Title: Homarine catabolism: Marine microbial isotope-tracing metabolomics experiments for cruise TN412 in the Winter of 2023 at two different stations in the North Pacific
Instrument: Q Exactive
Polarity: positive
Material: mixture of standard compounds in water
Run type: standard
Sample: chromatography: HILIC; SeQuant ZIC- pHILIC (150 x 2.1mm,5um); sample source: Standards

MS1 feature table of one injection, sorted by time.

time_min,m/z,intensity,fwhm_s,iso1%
9.89,233.114,1.5e5,5,-
9.89,99.092,1.4e5,6,-
9.89,96.056,1.4e5,5,-
9.89,87.056,1.3e5,5,-
9.89,103.087,1.3e5,4,-
9.89,60.045,1.3e5,17,-
9.89,195.124,1.2e5,5,-
9.89,111.067,1.2e5,4,-
9.89,94.546,1.2e5,18,-
9.89,236.114,9.1e4,6,-
9.89,244.119,8.3e4,10,-
9.89,107.061,7.9e4,3,-
9.89,103.051,7.6e4,10,-
9.89,168.069,6.7e4,8,-
9.89,141.102,5.5e4,6,-
9.89,217.107,5.3e4,21,-
9.89,166.071,5.2e4,10,-
9.89,206.140,4.2e4,4,-
9.89,60.058,3.3e4,8,-
9.91,95.044,1.0e5,45,-
9.91,168.044,3.7e4,14,-
9.91,160.013,2.9e4,20,-
9.94,97.089,3.3e4,32,-
9.94,84.064,2.7e4,16,-
9.95,353.936,3.6e4,24,-
9.97,239.985,4.0e4,21,-
9.97,123.007,3.4e4,21,-
9.97,165.051,3.1e4,5,-
9.97,118.123,2.6e4,5,-
9.98,275.091,2.1e5,65,-
9.98,313.143,4.1e4,7,-
9.98,60.058,3.3e4,4,-
10.00,223.987,4.3e4,24,-
10.00,166.050,4.0e4,6,-
10.00,114.128,2.7e4,6,-
10.01,113.110,1.4e5,70,-
10.01,121.958,4.6e4,110,-
10.03,226.022,4.5e4,20,-
10.04,98.084,6.5e4,12,-
10.04,115.123,6.0e4,18,-
